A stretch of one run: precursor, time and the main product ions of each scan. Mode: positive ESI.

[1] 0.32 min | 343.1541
302.1392	100
163.0726	31
301.1398	16
327.0743	13
105.0323	8
327.0007	7
256.1624	6
59.0617	6
88.1115	5
282.9712	3
325.2390	3
284.1581	3
285.1627	3
98.9826	2
250.9992	2
174.9891	2
326.1830	2
240.2283	2

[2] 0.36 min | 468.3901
283.1714	100
451.3566	35
133.0842	18
177.1098	12
89.0595	12
433.2048	12
451.2122	10
279.1656	7
433.3277	5
217.1015	4
239.1420	4
195.1174	3
415.3159	3
388.2500	3
386.1639	3
371.2238	3
120.0793	2
304.1466	2

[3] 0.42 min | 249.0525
249.0509	100
166.9501	21
132.1375	7
232.1688	6
217.1067	6
231.1285	5
232.1165	5
140.0756	4
147.0789	4
182.0877	4
176.1045	4
214.1591	3
91.0584	3
148.1163	3
167.0070	3
123.0777	3
208.0966	3
168.0780	3

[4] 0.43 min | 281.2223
281.2226	100
151.0276	33
208.1319	28
150.0264	28
149.0232	17
123.1155	14
207.0940	8
142.0848	3
81.0704	3
205.0827	3
206.0911	2
264.1939	2
180.1365	2
162.1237	1
121.0994	1
123.0341	1
221.1097	1
263.1610	1

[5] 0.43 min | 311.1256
237.1108	100
209.1154	76
255.1237	35
293.1700	31
294.1719	17
238.1205	17
294.2104	16
253.1428	12
221.1180	11
238.1791	11
251.1300	11
229.0768	11
224.1473	11
181.0808	11
294.1913	10
193.0825	9
293.2113	8
279.1208	8

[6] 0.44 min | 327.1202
271.2052	100
310.2306	97
309.2359	78
215.0225	67
245.1111	61
267.1579	60
98.9841	59
251.0479	58
59.0620	49
253.1339	49
229.1411	49
174.9911	46
152.0625	44
295.1217	34
309.2669	33
309.1498	33
239.0828	29
233.0349	29

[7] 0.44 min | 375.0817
375.0815	100
59.0634	5
293.1711	4
219.1791	4
358.2263	4
157.1027	4
313.1375	3
358.2001	3
144.9260	3
315.0375	3
232.9674	2
311.0973	2
293.1425	2
340.1772	2
340.2539	2
339.2536	2
314.9799	2
221.1085	2

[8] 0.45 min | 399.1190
317.1151	100
299.1598	10
338.9697	9
381.3044	6
199.0752	6
59.0622	4
213.0542	4
316.1263	3
269.1156	3
197.0754	3
346.2600	3
317.1741	3
382.2958	2
364.2181	2
364.2613	2
339.1497	2
131.0723	2
328.2400	2

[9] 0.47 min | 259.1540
259.1534	100
241.1748	35
158.0117	34
224.1738	25
242.1479	17
200.1306	16
98.9733	15
224.1374	15
209.1123	15
59.0629	15
241.1966	13
242.1853	11
153.0910	11
195.0973	10
181.1136	10
227.1224	9
242.1322	9
88.1094	9

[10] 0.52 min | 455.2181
455.2166	100
69.0465	34
387.1870	7
105.0713	2
395.1919	2
438.2482	2
228.1912	2
395.0846	1
147.0615	1
387.2135	1
369.1778	1

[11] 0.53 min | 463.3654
463.3626	100
88.1123	60
376.2587	12

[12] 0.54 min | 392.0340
375.2480	100
376.2592	61
149.0220	29
374.2497	19
150.0282	16
308.1989	13
311.2077	11
167.0318	9
357.2094	8
292.2019	8
279.1508	8
374.2266	7
357.2303	6
187.1478	6
113.0642	4
375.3076	4
119.0829	4
168.0336	4

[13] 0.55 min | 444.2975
376.2602	100
444.2963	88
69.0458	9
391.2629	5
427.2762	4
302.1851	4
409.3016	4
375.0629	2

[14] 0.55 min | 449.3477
449.3509	100
74.0974	14
376.2599	13

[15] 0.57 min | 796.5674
421.3181	100
410.1667	73
409.1631	68
376.2614	32
796.5701	14

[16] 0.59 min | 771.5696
377.2637	100
378.2666	99
395.2929	61
394.2902	60
376.2603	45
379.2691	44
754.5208	29
396.2949	29
393.2858	27

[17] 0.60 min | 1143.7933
393.2870	100
768.5398	92
376.2602	56
751.5147	38
1143.7937	33
769.5410	2

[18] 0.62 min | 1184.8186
434.3138	100
809.5678	46
1184.8173	33

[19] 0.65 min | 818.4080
415.2114	100
432.2411	52
387.1795	27
404.2094	15
119.0860	12
281.1395	6
801.4394	4
413.8823	3
267.1211	2
393.2840	2
135.0782	2

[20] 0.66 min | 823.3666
437.1939	100
823.3699	35
409.1650	23
448.3286	4

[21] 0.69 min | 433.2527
416.2154	100
119.0856	36
120.0888	21
135.0800	15
136.0836	9
282.1422	8
281.1384	5
415.2145	3
107.0850	3
398.2050	3

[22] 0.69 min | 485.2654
485.2669	100
71.0613	24
230.2457	5
147.0770	2
467.2720	2
119.0843	1
483.7066	1
59.0635	1
231.2502	1
380.9901	1
444.2297	1
425.2768	1
300.1364	1
218.1087	1
417.2099	1
218.1172	1
424.8767	1
417.2193	1

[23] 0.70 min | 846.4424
415.2116	100
432.2377	53
846.4462	38
119.0852	8
281.1371	4
135.0809	2

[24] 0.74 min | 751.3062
376.2574	100
437.1949	38
337.1082	7
751.3052	7

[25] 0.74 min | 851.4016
437.1934	100
851.4047	36
476.3590	5
578.5284	4
552.5063	3

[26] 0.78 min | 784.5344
376.2594	100
393.2856	71
784.5260	48
392.2547	35
767.5073	18
599.4965	4
409.2835	3
374.2411	3

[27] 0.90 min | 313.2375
149.0225	100
91.0546	77
205.0857	30
313.2373	12
239.0707	5
281.2119	4
295.2225	3
65.0405	2
249.1833	2
121.0259	2

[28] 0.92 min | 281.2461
151.0282	100
150.0268	82
149.0232	55
281.2437	20
207.0919	18
206.0883	9
245.2224	5
123.0347	5
205.0794	4
122.0291	3
159.0030	3
81.0698	3
121.0275	3
221.1378	3
83.0872	3
263.2380	3
249.1850	2
93.0339	2

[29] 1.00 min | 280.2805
149.0225	100
150.0258	98
206.0887	19
280.2815	8
205.0848	6
121.0275	5
122.0314	4

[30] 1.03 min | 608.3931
296.2557	100
335.1248	39
313.1419	31
608.3846	18
205.0857	11
149.0249	10
330.1665	8
279.1642	6
274.2743	5
91.0542	3

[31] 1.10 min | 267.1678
98.9846	100
267.1714	63
155.0458	25
211.1096	24
80.9744	5
249.1836	2

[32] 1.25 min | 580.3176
580.3169	100
301.1411	49
302.1444	48
88.1134	8
439.3175	5
307.1335	5
258.1566	4
245.1543	3
520.2466	2
522.3466	2
563.5627	2
518.1599	2
279.1579	1
520.2733	1
184.0705	1
519.1643	1

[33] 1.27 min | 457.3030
457.3011	100
59.0615	16
337.2041	13
440.2752	11
397.2354	9
88.1167	7
422.3342	6
376.2396	4
423.2424	3
180.9828	3
311.1097	3
439.3323	2
399.2747	2
397.2993	2
89.1137	1
440.3431	1
395.1888	1

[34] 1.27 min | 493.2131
493.2070	100
476.3023	92
419.3618	79
447.3570	66
364.1793	56
266.1787	41
420.2429	37
250.1759	37
375.1279	26
335.2650	24
215.1242	23
363.1676	17
335.1229	13
308.1166	12
491.3406	12
452.2767	11
452.2864	11
415.1712	11

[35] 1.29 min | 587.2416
587.2404	100
59.0625	9
527.2768	3
513.2194	3
309.2045	2
570.4291	1
388.2846	1
585.5764	1
569.3576	1
525.7540	1
528.2570	1
505.3021	1
415.2546	1
347.1992	1
309.1238	1
309.2280	1
292.2551	1
275.2817	1

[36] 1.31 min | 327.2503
327.2542	100
98.9821	32
309.2824	29
250.9959	27
277.2166	27
295.2333	27
215.0244	25
174.9911	24
267.2311	13
249.2255	13
152.0584	12
59.0637	12
153.0690	12
251.0434	11
228.0895	11
286.1726	9
168.0527	8
88.1164	8

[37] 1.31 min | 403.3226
403.3204	100
59.0627	48
386.2061	32
185.0772	32
129.0187	25
329.1557	24
336.2598	22
361.2178	21
301.1472	18
386.2837	18
125.1067	13
320.1659	13
368.2928	13
239.2505	9
350.3072	8
330.2410	8
350.3297	6
274.2694	5

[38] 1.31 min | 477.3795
477.3787	100
102.1297	13
460.3217	6
59.0633	4
301.1469	3
250.1947	3
395.2466	3
376.2619	2
460.2687	2
459.3002	2
417.3342	2
403.3765	2
59.0812	1
459.3350	1
382.2953	1
88.1160	1
166.1115	1
153.1202	1

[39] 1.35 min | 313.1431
149.0235	100
91.0550	76
313.1443	54
205.0873	31
239.0758	5
281.2149	3
268.2637	3
121.0297	2
65.0401	2
165.1263	2
278.1685	2
296.2161	2
253.1507	2

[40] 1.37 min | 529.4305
388.2952	100
529.4317	36
387.2919	9
389.2695	4
340.2908	4
59.0631	4
471.3800	2

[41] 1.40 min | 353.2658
353.2684	100
59.0640	10
336.2892	9
74.0990	8
156.0955	8
321.2322	8
75.1041	8
335.2628	7
335.2794	6
335.3090	4
198.1222	3
277.1364	3
209.1221	3
181.0882	2
168.0808	2
84.0822	2
145.1021	2
127.0824	2

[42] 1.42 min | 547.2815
547.2843	100
530.3798	39
184.0731	27
404.2349	10
59.0629	10
529.3577	7
185.0716	6
403.2325	5
530.2865	4
292.2467	4
133.0867	3
530.2296	3
442.3253	3
487.1870	2
121.0685	2
177.1108	2
530.1901	2
248.1959	2

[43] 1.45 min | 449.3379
449.3411	100
59.0629	20
432.3171	8
369.2993	6
431.3157	6
414.3156	5
308.2920	5
291.2345	5
368.3089	4
414.2899	4
389.1581	4
267.1553	3
376.2716	3
352.2728	3
413.3028	3
269.1723	3
396.3226	3
268.1737	3

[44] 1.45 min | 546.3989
546.3948	100
529.3741	30
184.0724	29
403.2343	7
291.2316	5
133.0849	3
528.3442	2
335.2595	2
247.2050	2
165.0900	2
89.0600	1
425.1523	1
487.2585	1
529.1825	1
209.1159	1
124.9998	1
121.0641	1
177.1097	1

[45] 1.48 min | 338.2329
59.0630	100
60.0830	31
60.0671	16
149.0224	11
321.1413	9
119.0841	8
321.2627	8
84.0846	6
296.1882	6
279.1610	6
174.1335	6
254.1527	4
216.9387	3
303.2375	3
167.1443	3
159.1175	3
246.1866	3
128.0668	3

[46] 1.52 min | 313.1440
149.0227	100
91.0551	83
313.1430	56
205.0839	31
281.2424	4
65.0401	4
239.0714	3
281.2087	3
165.1225	3
296.2039	3
212.1311	3
295.2588	3
59.0618	2

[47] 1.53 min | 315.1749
117.0704	100
315.1725	63
91.0562	15
298.2815	10
298.2450	9
115.0558	9
280.2397	9
193.0967	6
59.0638	6
92.0608	5
60.0641	5
88.1128	5
195.1162	4
298.1930	4
205.1944	3
297.2392	3
151.0287	3
256.9708	3

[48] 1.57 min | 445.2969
301.2137	100
445.2911	53
319.2248	14
149.1317	9
410.2917	5
123.1174	4
59.0615	4
410.3655	4
428.3176	3
378.3052	3
205.1944	3
199.1072	3
283.2169	3
121.1022	3
109.1020	2
301.1398	2
191.1042	2
255.2106	2

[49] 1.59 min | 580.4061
522.3543	100
580.3998	53
184.0721	32
302.1453	19
301.1405	17
504.3461	4

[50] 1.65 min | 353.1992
293.1786	100
294.1844	4

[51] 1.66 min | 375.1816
375.1813	100
293.1785	41
326.2471	4
334.2083	3
315.1662	3
340.2950	3
315.1809	3
59.0628	2
358.2503	2
294.2096	2
308.2711	2
357.2689	2
292.2615	2
121.0950	2
97.0775	1
97.0691	1
358.2251	1
358.2851	1

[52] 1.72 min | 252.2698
252.2690	100
235.1650	91
168.1110	28
179.1065	20
210.1621	18
126.0672	16
210.1263	9
123.0484	8
150.0241	6
150.0494	5
150.0633	5
234.1442	5
206.1306	5
149.0303	4
113.9509	3
217.1592	3
217.1113	3
81.0703	3

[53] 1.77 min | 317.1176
317.1131	100
256.9663	32
300.2787	12
299.3171	10
282.2534	8
196.9216	5
59.0634	5
299.2670	4
282.2391	4
154.1273	4
96.0872	4
256.9850	4
98.9752	3
88.1136	3
154.9282	3
74.0635	1
282.1325	1
275.1635	1

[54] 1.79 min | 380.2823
102.1277	100
363.3112	90
251.0456	55
380.2802	41
195.1233	25
363.1718	8
362.2902	6
89.0620	6
251.0868	6
279.1655	5
133.0831	5
60.0849	4
153.0705	4
205.0826	4
177.1147	3
149.0202	3
233.0771	3
71.0874	2

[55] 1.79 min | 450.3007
450.3007	100
278.2809	20
432.2846	15
296.2943	12
397.3167	9
397.2929	6
88.1150	5
361.2907	4
433.3438	4
406.2535	3
59.0618	3
292.2348	3
184.0735	3
416.3354	2
415.3202	2
367.1709	2
324.2224	2
415.2181	2

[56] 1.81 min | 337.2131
59.0622	100
337.2149	68
320.2898	11
319.1964	3
83.0872	2

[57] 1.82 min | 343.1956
343.1952	100
284.2646	16
302.1461	11
283.2636	4
163.0733	3
165.0189	1
325.2953	1
193.0491	1
175.0470	1
301.1351	1
325.2750	1
308.2728	1
325.2326	1
104.9984	1
166.0269	1
326.2733	1
119.0182	1
105.0332	1

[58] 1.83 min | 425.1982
425.1970	100
408.3410	18
408.2528	3
239.1456	2
133.0879	2
407.3545	2
407.3285	2
343.1924	2
155.0050	1
240.1437	1
383.1981	1
365.1791	1
89.0599	1
407.2699	1
302.2760	1
367.2072	1
389.3321	1
177.1104	1

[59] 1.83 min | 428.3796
428.3737	100
309.2801	41
294.1821	6
411.2911	5
393.3340	5
271.1553	5
411.3163	4
59.0631	4
327.2120	4
379.2877	4
343.1995	3
393.2325	3
88.1126	3
411.3550	2
384.1916	2
102.1282	2
293.1836	2
368.2307	2

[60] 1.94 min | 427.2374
293.1776	100
427.2435	93
367.2172	24
307.1941	8
369.2156	4
59.0620	2

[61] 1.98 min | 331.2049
314.1441	100
149.0234	61
91.0539	48
150.0263	40
206.0887	32
92.0564	25
316.1714	16
313.2760	16
220.2204	10
205.0863	9
239.0770	8
98.9832	8
59.0660	7
313.1374	6
239.2385	6
240.0755	6
281.2533	5
109.1019	5

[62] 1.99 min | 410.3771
410.3722	100
369.2105	42
59.0621	25
336.2585	7
132.1358	6
393.2346	6
393.3372	5
393.2975	3
352.3205	3
149.0262	2
127.0500	2
197.1167	2
393.2625	2
393.3689	2
380.2174	2
88.1140	2
97.0661	1
374.3001	1

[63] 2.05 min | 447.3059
303.2318	100
447.3109	76
321.2430	17
95.0854	5
207.2086	4
257.2263	4
374.3098	4
191.1066	2
430.3098	2

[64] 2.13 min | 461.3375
59.0624	100
426.3453	64
401.2874	48
420.2973	42
281.2213	17
327.2112	17
279.2122	15
417.2315	14
443.3336	10
426.3182	9
426.3294	9
183.1169	9
403.2766	9
401.3289	9
379.2610	9
302.1552	8
71.0652	8
418.2670	5

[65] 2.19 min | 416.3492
296.1961	100
295.1947	34
399.2939	24
381.3172	21
416.3442	17
356.2214	15
398.3184	6
355.2155	3
399.3300	3
356.2556	3
399.3495	2
296.0745	2
367.2812	2
59.0615	2

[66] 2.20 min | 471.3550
310.1684	100
351.1964	36
345.2275	25
453.1873	15
411.2506	14
453.2946	13
59.0626	13
428.2906	10
370.1994	10
411.1196	8
436.3598	8
343.2292	8
370.1796	7
370.2379	7
413.2753	7
344.2211	6
344.2351	6
247.1341	6

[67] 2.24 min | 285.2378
285.2376	100
229.1087	18
155.0305	16
268.1228	5
267.2957	5
253.2159	4
267.2731	3
243.1281	3
165.0049	3
109.1048	3
173.0403	2
211.0936	2
125.0975	2
267.2454	2
243.1557	2
235.2017	2
201.1225	2
142.0911	2

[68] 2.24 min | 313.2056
295.1935	100
149.0225	63
91.0553	47
205.0839	19
239.0663	3
281.2544	3
296.1654	2

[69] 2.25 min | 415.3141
295.1951	100
355.2158	20
397.3126	4

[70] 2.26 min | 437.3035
437.3033	100
295.1952	66
377.1974	49
336.2214	10
355.2200	9
377.1262	3
313.2021	2
401.3442	2
396.2522	1

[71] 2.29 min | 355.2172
295.1943	100
355.2164	12

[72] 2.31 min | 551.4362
295.1932	100
551.4345	90
184.0732	12
491.2715	6
533.3900	6
280.1585	5
410.3235	4
491.1732	4
469.2939	4
279.1487	4

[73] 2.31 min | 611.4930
551.4322	100
295.1923	78
524.3668	12
355.2268	5
313.2007	3
355.2095	3
568.3220	2

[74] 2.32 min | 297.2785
149.0227	100
150.0262	85
280.1625	37
206.0881	23
205.0835	9
297.2807	7
279.2351	5
122.0309	2
121.0280	2

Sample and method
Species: Mus musculus
This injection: material: macrophages; genotype: RAGE knockout; method: QTOF positive mode; treatment: adipocyte conditioned medium, BSA
Project: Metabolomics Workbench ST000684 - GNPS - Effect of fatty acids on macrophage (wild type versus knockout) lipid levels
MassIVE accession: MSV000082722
